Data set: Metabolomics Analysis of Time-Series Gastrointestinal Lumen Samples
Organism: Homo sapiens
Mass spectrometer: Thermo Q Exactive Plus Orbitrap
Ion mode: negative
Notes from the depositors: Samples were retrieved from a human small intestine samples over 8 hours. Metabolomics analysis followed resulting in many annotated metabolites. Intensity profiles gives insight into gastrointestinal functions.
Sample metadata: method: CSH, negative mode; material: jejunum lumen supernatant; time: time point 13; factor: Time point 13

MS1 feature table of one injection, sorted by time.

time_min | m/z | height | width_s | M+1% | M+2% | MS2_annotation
0.12 | 154.946 | 2.4e6 | 10 | - | - |
0.20 | 141.015 | 3.9e6 | 4 | - | - |
0.25 | 154.946 | 2.3e6 | 8 | - | - |
0.26 | 141.015 | 4.0e6 | 6 | - | - |
0.33 | 212.019 | 1.1e6 | 2 | - | - |
0.36 | 415.032 | 1.3e8 | 2 | 18 | 3 |
0.36 | 353.086 | 2.8e7 | 2 | 18 | 2 |
0.36 | 179.033 | 1.8e7 | 2 | 9 | - |
0.36 | 191.054 | 4.3e6 | 2 | - | - |
0.36 | 515.117 | 2.9e6 | 2 | - | - | 3,4-di-O-caffeoylquinic acid, C25H24O12 [M-H]-
0.36 | 429.047 | 2.4e6 | 2 | - | - | C17H17O11S-
0.36 | 135.043 | 2.1e6 | 1 | - | - |
0.36 | 403.032 | 2.1e6 | 1 | - | - |
0.36 | 363.097 | 1.7e6 | 1 | 17 | - |
0.36 | 416.080 | 1.4e6 | 2 | - | - |
0.36 | 395.096 | 1.3e6 | 1 | - | - |
0.36 | 337.091 | 1.3e6 | 2 | - | - |
0.36 | 529.132 | 1.1e6 | 1 | - | - |
0.37 | 129.017 | 3.6e6 | 3 | 7 | - |
0.37 | 230.011 | 2.4e6 | 3 | - | - | C8H9NO5S [M-H]-
0.37 | 349.117 | 1.0e6 | 2 | 19 | - |
0.37 | 197.806 | 9.8e5 | 2 | - | - |
0.37 | 577.063 | 9.7e5 | 2 | - | - |
0.38 | 273.006 | 1.1e7 | 2 | 10 | - |
0.38 | 258.990 | 4.6e6 | 2 | - | - |
0.38 | 188.985 | 4.5e6 | 2 | - | - |
0.38 | 245.011 | 3.8e6 | 2 | - | - | C9H9O6S-
0.38 | 230.995 | 3.8e6 | 2 | - | - |
0.38 | 204.980 | 3.6e6 | 2 | - | - |
0.38 | 283.027 | 3.3e6 | 2 | 13 | - |
0.38 | 257.011 | 3.1e6 | 1 | - | - |
0.38 | 242.995 | 2.9e6 | 2 | - | - |
0.38 | 270.990 | 2.1e6 | 2 | - | - |
0.38 | 246.990 | 1.7e6 | 2 | - | - |
0.38 | 244.975 | 1.5e6 | 2 | - | - |
0.38 | 261.006 | 1.4e6 | 2 | - | - |
0.38 | 285.006 | 1.3e6 | 2 | - | - |
0.38 | 317.032 | 1.2e6 | 3 | - | - |
0.38 | 212.085 | 1.1e6 | 18 | - | - |
0.38 | 315.016 | 1.1e6 | 2 | - | - |
0.38 | 301.001 | 1.1e6 | 2 | - | - |
0.38 | 448.304 | 8.4e7 | 2 | 28 | 4 |
0.38 | 464.299 | 7.2e7 | 2 | 28 | 5 |
0.38 | 514.282 | 3.1e7 | 2 | 26 | 4 |
0.38 | 446.289 | 3.5e6 | 2 | 24 | - |
0.38 | 352.084 | 3.3e6 | 2 | - | - |
0.38 | 364.995 | 2.1e6 | 2 | 13 | - |
0.38 | 459.094 | 2.0e6 | 2 | - | - |
0.38 | 484.281 | 1.8e6 | 2 | - | - |
0.38 | 203.000 | 1.4e6 | 2 | - | - |
0.38 | 511.300 | 1.3e6 | 2 | - | - |
0.38 | 339.016 | 1.3e6 | 3 | - | - |
0.38 | 297.042 | 1.2e6 | 2 | - | - |
0.38 | 307.027 | 1.2e6 | 2 | - | - |
0.38 | 297.006 | 1.1e6 | 2 | - | - |
0.38 | 287.022 | 1.1e6 | 2 | - | - |
0.39 | 498.287 | 5.5e7 | 2 | 30 | 3 |
0.39 | 496.271 | 1.9e6 | 2 | - | - |
0.39 | 481.242 | 1.5e6 | 3 | 24 | - |
0.39 | 378.100 | 1.4e6 | 2 | 33 | - |
0.39 | 212.131 | 1.3e6 | 8 | - | - |
0.40 | 215.031 | 8.9e6 | 2 | 6 | 32 |
0.40 | 341.107 | 2.9e6 | 2 | - | - |
0.40 | 401.128 | 1.6e6 | 2 | - | - |
0.40 | 563.179 | 1.4e6 | 3 | 21 | - |
0.40 | 253.091 | 1.4e6 | 2 | - | - |
0.40 | 377.084 | 1.4e6 | 3 | 9 | 41 |
0.40 | 239.076 | 1.3e6 | 2 | - | - |
0.40 | 323.097 | 1.3e6 | 2 | - | - |
0.40 | 503.159 | 9.8e5 | 2 | - | - |
0.41 | 179.054 | 8.9e6 | 2 | 7 | - |
0.41 | 367.102 | 7.6e6 | 2 | 16 | - | C17H19O9-
0.41 | 391.287 | 4.9e6 | 3 | 26 | - |
0.41 | 161.044 | 2.9e6 | 2 | - | - |
0.41 | 180.065 | 2.5e6 | 2 | - | - |
0.41 | 371.052 | 2.4e6 | 2 | - | - |
0.41 | 398.071 | 1.9e6 | 2 | - | - |
0.41 | 243.061 | 1.6e6 | 2 | - | - |
0.41 | 469.111 | 1.6e6 | 4 | 24 | - |
0.41 | 352.102 | 1.4e6 | 2 | 36 | - |
0.41 | 279.038 | 1.1e6 | 1 | - | - |
0.41 | 497.106 | 1.1e6 | 2 | - | - |
0.41 | 143.033 | 1.1e6 | 2 | - | - |
0.41 | 157.035 | 1.0e6 | 2 | - | - |
0.41 | 335.075 | 1.3e8 | 2 | 18 | 3 | C16H15O8-
0.41 | 130.086 | 1.2e7 | 2 | 6 | - |
0.41 | 233.065 | 5.4e6 | 3 | 9 | 8 |
0.41 | 671.159 | 4.4e6 | 2 | 40 | - | C32H31O16-
0.41 | 217.001 | 3.9e6 | 1 | - | - |
0.41 | 164.070 | 3.8e6 | 4 | 9 | - | C9H11NO2 [M-H]-
0.41 | 310.149 | 3.3e6 | 2 | - | - |
0.41 | 173.044 | 2.8e6 | 3 | 11 | - |
0.41 | 219.050 | 2.3e6 | 2 | - | - |
0.41 | 287.055 | 1.8e6 | 3 | - | - |
0.41 | 349.091 | 1.7e6 | 3 | - | - |
0.41 | 307.081 | 1.5e6 | 2 | - | - |
0.41 | 350.086 | 1.4e6 | 2 | - | - |
0.41 | 344.133 | 1.4e6 | 2 | - | - |
0.41 | 285.039 | 1.2e6 | 2 | - | - |
0.41 | 165.040 | 1.1e6 | 2 | - | - |
0.41 | 116.070 | 1.1e6 | 2 | - | - |
0.41 | 212.089 | 1.0e6 | 7 | - | - |
0.42 | 365.086 | 5.4e6 | 3 | 20 | - | C17H17O9-
0.42 | 171.101 | 3.3e6 | 2 | 7 | - | C9H15O3-
0.43 | 141.015 | 2.4e7 | 6 | - | - |
0.43 | 212.084 | 1.2e6 | 35 | - | - |
0.44 | 150.054 | 2.0e6 | 4 | 13 | - |
0.44 | 546.302 | 1.4e6 | 2 | - | - |
0.44 | 203.081 | 1.4e6 | 5 | - | - |
0.44 | 242.175 | 1.0e6 | 2 | - | - |
0.44 | 464.299 | 4.9e7 | 2 | 29 | 5 |
0.44 | 514.282 | 1.8e7 | 2 | 29 | 5 |
0.44 | 221.117 | 3.4e6 | 2 | 17 | - |
0.44 | 205.042 | 3.4e6 | 3 | 13 | - |
0.44 | 446.289 | 2.8e6 | 2 | 30 | - |
0.44 | 329.232 | 1.8e6 | 3 | 21 | - |
0.45 | 913.613 | 1.1e6 | 2 | 45 | - |
0.46 | 448.304 | 2.5e8 | 3 | 29 | 5 |
0.46 | 498.287 | 1.1e8 | 3 | 29 | 4 |
0.46 | 897.617 | 5.1e6 | 2 | 53 | 19 |
0.46 | 530.307 | 4.0e6 | 3 | 28 | 4 |
0.46 | 784.388 | 1.6e6 | 2 | 45 | - |
0.46 | 124.572 | 1.2e6 | 3 | - | - |
0.46 | 947.599 | 1.1e6 | 2 | - | - |
0.46 | 580.290 | 1.0e6 | 3 | 31 | - |
0.47 | 465.320 | 1.5e6 | 2 | 27 | - |
0.47 | 554.313 | 1.1e6 | 2 | - | - |
0.47 | 556.328 | 1.9e7 | 2 | 32 | - |
0.47 | 193.049 | 6.0e6 | 3 | 11 | - |
0.47 | 506.346 | 1.3e6 | 2 | - | - |
0.47 | 212.018 | 1.3e6 | 9 | 8 | - |
0.47 | 293.174 | 1.1e6 | 3 | 22 | - |
0.48 | 267.065 | 1.3e6 | 3 | - | - |
0.50 | 158.059 | 4.5e6 | 1 | 14 | - |
0.51 | 212.127 | 1.2e6 | 9 | 11 | - |
0.51 | 212.015 | 1.0e6 | 2 | 10 | - |
0.51 | 515.302 | 5.4e6 | 2 | 33 | - |
0.51 | 551.302 | 1.9e6 | 2 | 35 | - |
0.52 | 482.292 | 1.7e7 | 2 | 29 | - |
0.52 | 432.310 | 1.7e6 | 2 | - | - |
0.53 | 212.019 | 1.1e6 | 2 | - | - |
0.54 | 339.263 | 1.0e7 | 2 | 19 | 2 |
0.54 | 540.334 | 1.4e6 | 2 | 32 | - |
0.54 | 154.946 | 1.3e6 | 5 | - | - |
0.57 | 535.307 | 1.3e7 | 2 | 34 | - |
0.57 | 313.237 | 1.8e6 | 2 | 18 | - | FA 18:1;O2, C18H34O4 [M-H]-
0.57 | 311.221 | 1.3e6 | 4 | 20 | - |
0.58 | 157.122 | 9.8e5 | 2 | 9 | - |
0.59 | 277.179 | 8.8e6 | 2 | 19 | - |
0.59 | 353.086 | 1.7e6 | 16 | 19 | - | C16H17O9-
0.59 | 474.260 | 1.6e6 | 2 | 19 | - |
0.60 | 265.147 | 6.1e6 | 2 | 12 | - |
0.61 | 429.250 | 2.6e6 | 3 | 25 | 31 |
0.62 | 297.151 | 8.6e6 | 3 | 19 | 4 |
0.62 | 154.946 | 2.1e6 | 6 | - | - |
0.63 | 499.308 | 1.5e6 | 2 | 31 | - |
0.63 | 293.211 | 1.1e6 | 2 | 24 | - |
0.64 | 413.256 | 3.6e6 | 4 | 24 | 30 |
0.64 | 359.269 | 2.2e6 | 4 | 24 | - |
0.64 | 437.300 | 1.1e6 | 4 | - | - |
0.64 | 212.128 | 1.0e6 | 5 | - | - |
0.65 | 212.015 | 1.3e6 | 8 | - | - |
0.65 | 313.180 | 1.4e6 | 2 | 21 | - |
0.65 | 232.923 | 1.2e6 | 13 | - | - |
0.67 | 154.946 | 2.3e6 | 5 | - | - |
0.67 | 551.302 | 1.2e6 | 2 | - | - |
0.68 | 395.242 | 1.3e6 | 2 | 23 | - |
0.68 | 431.218 | 1.1e6 | 2 | - | - |
0.69 | 279.162 | 1.5e6 | 2 | - | - |
0.69 | 481.297 | 1.1e6 | 2 | 29 | - |
0.70 | 476.276 | 4.8e7 | 2 | 27 | 4 |
0.70 | 309.173 | 2.3e6 | 2 | - | - |
0.72 | 311.167 | 2.9e7 | 3 | 17 | 4 |
0.73 | 529.299 | 4.5e6 | 2 | 33 | - |
0.74 | 295.226 | 1.1e7 | 3 | 21 | 2 |
0.75 | 325.183 | 4.6e7 | 2 | 19 | 4 |
0.75 | 735.378 | 1.4e7 | 1 | 41 | 11 |
0.75 | 478.292 | 1.1e7 | 1 | 23 | - |
0.75 | 293.178 | 8.6e6 | 2 | - | - |
0.75 | 293.211 | 8.4e6 | 2 | 19 | - |
0.75 | 297.242 | 6.6e6 | 1 | - | - |
0.75 | 507.270 | 6.3e6 | 2 | - | - |
0.75 | 675.357 | 4.9e6 | 1 | 36 | - |
0.75 | 271.227 | 4.3e6 | 1 | - | - | C16H31O3-
0.75 | 571.286 | 2.5e6 | 1 | - | - |
0.75 | 711.334 | 2.3e6 | 1 | 35 | - |
0.75 | 269.211 | 1.5e6 | 2 | - | - |
0.75 | 353.199 | 1.3e6 | 2 | - | - |
0.75 | 323.188 | 1.2e6 | 2 | - | - |
0.76 | 483.270 | 7.8e6 | 1 | 25 | - | LPG 16:0, C22H45O9P [M-H]-
0.76 | 339.198 | 2.1e6 | 1 | - | - |
0.76 | 212.017 | 1.2e6 | 10 | - | - |
0.82 | 154.946 | 2.5e6 | 4 | - | - |
0.85 | 154.946 | 2.4e6 | 4 | - | - |
0.86 | 735.378 | 1.8e6 | 3 | 35 | 9 |
0.89 | 325.183 | 3.8e6 | 5 | 22 | 5 | C18H29O3S-
0.89 | 212.129 | 1.2e6 | 7 | - | - |
0.91 | 478.292 | 1.4e6 | 4 | 25 | 3 |
0.93 | 154.946 | 2.4e6 | 2 | - | - |
0.93 | 212.018 | 1.2e6 | 4 | 11 | - |
0.94 | 212.132 | 1.1e6 | 5 | - | - |
0.96 | 295.226 | 1.1e6 | 8 | 25 | - |
0.97 | 208.933 | 1.3e6 | 15 | - | - |
0.98 | 232.923 | 1.2e6 | 16 | - | - |
1.00 | 212.064 | 2.3e6 | 2 | - | - |
1.00 | 212.016 | 1.4e6 | 16 | - | - |
1.02 | 483.270 | 7.4e6 | 3 | 27 | 5 | LPG 16:0, C22H45O9P [M-H]-
1.03 | 713.349 | 1.3e7 | 7 | - | - |
1.03 | 715.347 | 4.4e6 | 7 | - | - |
1.03 | 819.397 | 1.2e6 | 7 | - | - |
1.03 | 339.198 | 1.2e6 | 7 | 20 | - |
1.05 | 176.948 | 9.9e5 | 10 | - | - |
1.06 | 174.952 | 1.2e6 | 39 | - | - |
1.07 | 737.394 | 5.1e7 | 5 | 39 | 11 |
1.07 | 677.372 | 2.2e7 | 5 | 37 | 9 |
1.07 | 723.378 | 5.2e6 | 5 | 36 | 9 |
1.07 | 714.353 | 4.8e6 | 7 | - | - |
1.07 | 740.368 | 2.3e6 | 5 | 36 | 9 |
1.07 | 716.350 | 1.7e6 | 7 | 26 | - |
1.07 | 212.129 | 1.3e6 | 9 | - | - |
1.07 | 573.325 | 1.3e6 | 5 | 34 | 4 |
1.07 | 1355.751 | 9.9e5 | 4 | 100 | 42 |
1.09 | 333.227 | 1.7e6 | 4 | 20 | - |
1.11 | 154.946 | 2.7e6 | 6 | - | - |
1.12 | 509.286 | 1.1e6 | 8 | 21 | - |
1.13 | 212.020 | 1.0e6 | 3 | - | - |
1.17 | 578.344 | 1.6e7 | 4 | 30 | 7 |
1.17 | 564.328 | 1.3e6 | 4 | 29 | - | LPC 18:2, C26H50NO7P [M+HCOO]-
1.18 | 476.276 | 5.3e6 | 3 | 25 | 4 | LPE 18:2, C23H44NO7P [M-H]-
1.19 | 154.946 | 2.7e6 | 3 | - | - |
1.20 | 172.956 | 4.3e6 | 50 | - | - | C7H3Cl2O-
1.27 | 464.276 | 6.1e6 | 3 | 24 | 4 | LPE 17:1, C22H44NO7P [M-H]-
1.27 | 232.923 | 1.3e6 | 18 | - | - |
1.28 | 154.946 | 2.8e6 | 2 | - | - |
1.28 | 208.933 | 1.4e6 | 12 | - | - |
1.29 | 554.344 | 1.5e6 | 4 | 37 | 7 |
1.30 | 141.015 | 4.2e6 | 9 | 6 | - |
1.35 | 141.015 | 3.4e6 | 3 | - | - |
1.35 | 212.016 | 1.3e6 | 4 | - | - |
1.38 | 299.200 | 1.5e7 | 3 | 23 | 2 |
1.38 | 395.188 | 1.1e6 | 3 | 29 | 57 |
1.39 | 575.341 | 2.3e7 | 3 | 32 | 7 |
1.39 | 551.297 | 1.7e7 | 4 | 32 | 33 |
1.39 | 301.216 | 4.1e6 | 4 | 20 | - |
1.40 | 515.320 | 4.9e6 | 3 | 28 | 5 |
1.40 | 561.325 | 2.6e6 | 3 | 32 | - |
1.40 | 578.316 | 1.8e6 | 3 | 35 | - |
1.40 | 739.410 | 9.2e6 | 4 | 44 | 11 |
1.40 | 679.388 | 4.2e6 | 4 | 37 | - |
1.40 | 489.275 | 3.0e6 | 6 | 29 | 6 |
1.40 | 713.394 | 1.3e6 | 3 | 40 | 13 |
1.40 | 239.200 | 1.0e6 | 4 | 18 | - |
1.41 | 554.344 | 3.1e7 | 4 | 29 | 6 |
1.41 | 540.328 | 2.1e6 | 4 | 27 | 7 |
1.41 | 212.019 | 1.3e6 | 10 | 13 | - |
1.41 | 480.307 | 9.7e5 | 4 | 23 | - |
1.43 | 452.276 | 8.5e6 | 3 | 24 | 4 | LPE 16:0, C21H44NO7P [M-H]-
1.43 | 715.365 | 2.8e6 | 4 | 40 | 34 |
1.43 | 471.330 | 2.0e6 | 4 | 30 | - |
1.43 | 580.359 | 1.0e6 | 4 | 40 | - |
1.45 | 212.130 | 1.4e6 | 21 | 10 | - |
1.46 | 277.216 | 3.6e7 | 4 | 20 | 2 |
1.46 | 154.946 | 2.7e6 | 2 | - | - |
1.49 | 575.341 | 3.6e6 | 3 | 29 | 8 |
1.49 | 551.297 | 3.4e6 | 3 | 29 | 29 |
1.50 | 227.200 | 5.0e6 | 3 | 16 | - |
1.53 | 232.923 | 1.3e6 | 29 | - | - |
1.53 | 212.015 | 1.1e6 | 4 | 14 | - |
1.54 | 739.410 | 2.0e6 | 3 | 35 | 11 |
1.55 | 154.946 | 2.7e6 | 4 | - | - |
1.56 | 313.216 | 7.4e6 | 3 | 23 | 2 |
1.56 | 580.360 | 5.3e6 | 4 | 30 | 7 |
1.56 | 212.017 | 1.3e6 | 18 | 12 | - |
1.59 | 327.231 | 1.1e7 | 3 | 23 | 3 |
1.59 | 478.292 | 2.1e6 | 3 | 28 | 5 | LPE 18:1, C23H46NO7P [M-H]-
1.66 | 212.133 | 1.1e6 | 11 | - | - |
1.67 | 313.216 | 4.9e6 | 3 | 21 | 3 |
1.69 | 253.216 | 1.1e7 | 7 | 17 | 2 |
1.74 | 208.933 | 1.3e6 | 27 | - | - |
1.74 | 212.129 | 1.2e6 | 4 | 10 | - |
1.75 | 141.015 | 3.8e6 | 4 | - | - |
1.75 | 154.946 | 2.6e6 | 7 | - | - |
1.75 | 301.216 | 1.1e6 | 3 | 23 | - |
1.76 | 568.360 | 5.9e6 | 3 | 30 | 6 |
1.77 | 241.216 | 1.5e6 | 5 | 18 | - |
1.79 | 382.295 | 2.1e6 | 3 | 21 | - |
1.79 | 358.250 | 1.6e6 | 3 | 24 | 34 |
1.80 | 303.232 | 3.5e7 | 3 | 22 | 3 | C20H31O2-
1.80 | 385.234 | 1.0e6 | 3 | 28 | - |
1.81 | 212.083 | 2.3e6 | 3 | - | - |
1.82 | 154.946 | 2.5e6 | 2 | - | - |
1.85 | 154.946 | 2.6e6 | 2 | - | - |
1.86 | 577.357 | 4.6e6 | 4 | 30 | 7 |
1.86 | 553.313 | 4.4e6 | 4 | 29 | 30 |
1.89 | 241.216 | 3.7e6 | 4 | 17 | - |
1.91 | 453.196 | 1.2e6 | 5 | 28 | - |
1.91 | 212.130 | 1.4e6 | 14 | - | - |
1.93 | 279.232 | 5.3e8 | 3 | 20 | 2 |
1.93 | 559.471 | 1.0e7 | 2 | 38 | 9 | C36H63O4-
1.93 | 375.219 | 7.9e6 | 3 | 20 | 90 |
1.93 | 301.216 | 2.3e6 | 3 | 25 | - |
1.93 | 379.210 | 2.1e6 | 3 | 24 | - |
1.93 | 347.219 | 1.4e6 | 3 | 20 | - |
1.93 | 611.505 | 1.0e6 | 3 | 55 | - |
1.93 | 361.234 | 8.8e6 | 4 | 24 | - |
1.93 | 581.453 | 3.6e6 | 2 | 39 | 10 | C36H62NaO4-
1.97 | 212.016 | 1.3e6 | 16 | - | - |
2.00 | 329.247 | 1.6e6 | 3 | 22 | - |
2.05 | 141.015 | 4.3e6 | 20 | 5 | 1 |
2.06 | 154.946 | 2.5e6 | 10 | - | - |
2.10 | 267.232 | 3.8e6 | 3 | 19 | 1 |
2.15 | 208.933 | 1.3e6 | 35 | - | - |
2.17 | 212.019 | 1.2e6 | 7 | - | - |
2.17 | 172.956 | 4.1e6 | 23 | - | - | C7H3Cl2O-
2.18 | 582.376 | 5.5e6 | 3 | 31 | 7 | LPC 18:0, C26H54NO7P [M+CH3COO]-
2.19 | 154.946 | 2.9e6 | 10 | - | - |
2.22 | 305.247 | 8.7e6 | 4 | 23 | 3 |
2.22 | 480.308 | 3.6e6 | 4 | 23 | 6 |
2.25 | 232.923 | 1.3e6 | 23 | - | - |
2.28 | 141.015 | 4.4e6 | 13 | - | - |
2.29 | 154.946 | 2.5e6 | 4 | - | - |
2.33 | 258.250 | 3.4e7 | 3 | 18 | 1 |
2.33 | 212.017 | 1.4e6 | 11 | - | - |
2.33 | 212.133 | 1.2e6 | 3 | - | - |
2.35 | 255.232 | 4.3e8 | 3 | 17 | 2 |
2.35 | 337.235 | 8.0e6 | 4 | 21 | 2 |
2.35 | 511.471 | 6.9e6 | 2 | 34 | 6 | C32H63O4-
2.35 | 351.219 | 6.3e6 | 4 | 20 | 79 |
2.35 | 533.453 | 2.1e6 | 3 | 48 | - | C32H62NaO4-
2.35 | 355.211 | 1.8e6 | 3 | 22 | - |
2.35 | 323.219 | 1.2e6 | 3 | 23 | - |
2.35 | 587.506 | 1.0e6 | 4 | 52 | - |
2.36 | 212.130 | 1.4e6 | 19 | - | - |
2.43 | 232.923 | 1.2e6 | 10 | - | - |
2.47 | 141.015 | 4.5e6 | 12 | - | - |
2.48 | 154.946 | 2.3e6 | 3 | - | - |
2.52 | 389.289 | 1.8e6 | 4 | 22 | - |
2.53 | 455.212 | 1.2e6 | 2 | 31 | - |
2.54 | 464.313 | 1.0e6 | 3 | 22 | - | C23H47NO6P-
2.54 | 331.264 | 9.7e5 | 6 | - | - |
2.56 | 282.550 | 1.3e6 | 4 | - | - |
2.57 | 281.247 | 1.1e9 | 4 | 20 | 2 |
2.57 | 563.502 | 3.5e7 | 3 | 41 | 8 | C36H67O4-
2.57 | 363.250 | 1.7e7 | 4 | 24 | 2 |
2.57 | 585.484 | 1.0e7 | 3 | 38 | 11 | C36H66NaO4-
2.57 | 613.521 | 2.4e6 | 4 | 34 | - |
2.57 | 349.234 | 2.4e6 | 4 | 27 | - |
2.57 | 667.487 | 1.3e6 | 3 | 45 | - |
2.57 | 282.160 | 1.3e6 | 4 | - | - |
2.57 | 377.235 | 1.2e7 | 5 | 23 | 71 |
2.57 | 327.252 | 2.0e6 | 4 | - | - | C19H35O4-
2.57 | 212.018 | 1.5e6 | 8 | - | - |
2.57 | 339.206 | 1.2e6 | 5 | - | - |
2.58 | 381.226 | 2.4e6 | 5 | - | - |
2.58 | 282.340 | 1.1e6 | 3 | - | - |
2.60 | 212.131 | 1.5e6 | 10 | - | - |
2.61 | 212.128 | 1.2e6 | 3 | - | - |
2.61 | 212.015 | 1.2e6 | 5 | 11 | - |
2.62 | 154.946 | 2.1e6 | 2 | - | - |
2.65 | 154.946 | 2.3e6 | 2 | - | - |
2.65 | 655.420 | 1.0e6 | 3 | 49 | 12 |
2.65 | 691.396 | 1.0e6 | 3 | 40 | 34 |
2.66 | 389.289 | 9.8e5 | 3 | 24 | - |
2.67 | 269.248 | 1.1e6 | 8 | 20 | - |
2.70 | 172.956 | 3.7e6 | 26 | - | - | C7H3Cl2O-
2.70 | 391.261 | 1.5e6 | 4 | 27 | 31 |
2.71 | 415.305 | 3.4e6 | 4 | 25 | 4 |
2.73 | 141.015 | 4.6e6 | 6 | - | - |
2.73 | 303.232 | 1.2e6 | 4 | 18 | - |
2.76 | 212.133 | 1.1e6 | 3 | - | - |
2.77 | 465.302 | 4.4e7 | 3 | 29 | 3 |
2.80 | 307.263 | 1.7e6 | 3 | 23 | - |
2.80 | 212.130 | 1.3e6 | 10 | 11 | - |
2.81 | 591.388 | 4.1e6 | 3 | 38 | 7 | C34H55O8-
2.82 | 212.014 | 1.1e6 | 6 | - | - |
2.83 | 415.305 | 2.4e6 | 3 | 24 | - |
2.83 | 208.933 | 1.2e6 | 25 | - | - |
2.84 | 269.248 | 1.7e7 | 3 | 19 | 2 |
2.85 | 141.015 | 4.6e6 | 12 | - | - |
2.90 | 232.923 | 1.4e6 | 26 | - | - |
2.90 | 154.946 | 2.4e6 | 6 | - | - |
2.95 | 403.305 | 3.6e6 | 2 | 23 | 5 |
2.95 | 379.261 | 1.1e6 | 2 | 22 | 33 |
3.00 | 141.015 | 5.1e6 | 2 | - | - |
3.02 | 295.263 | 1.4e6 | 4 | 22 | - |
3.02 | 212.128 | 1.2e6 | 6 | - | - |
3.03 | 242.175 | 1.0e6 | 2 | - | - | C13H24NO3-
3.04 | 269.247 | 3.4e6 | 3 | 17 | - |
3.04 | 377.271 | 2.1e6 | 4 | 21 | - |
3.05 | 403.305 | 2.3e8 | 3 | 24 | 4 |
3.05 | 389.289 | 2.6e7 | 3 | 23 | - |
3.05 | 379.260 | 2.0e7 | 3 | 23 | 32 |
3.05 | 141.015 | 6.1e6 | 6 | - | - |
3.07 | 331.266 | 1.1e6 | 42 | 25 | - |
3.10 | 154.946 | 2.0e6 | 6 | - | - |
3.11 | 461.247 | 3.2e6 | 3 | 47 | - |
3.11 | 923.503 | 1.8e6 | 2 | 57 | 17 | C45H81O15P2-
3.11 | 208.933 | 1.2e6 | 6 | - | - |
3.15 | 441.248 | 1.2e6 | 3 | 37 | - |
3.15 | 381.227 | 1.1e6 | 3 | 24 | - |
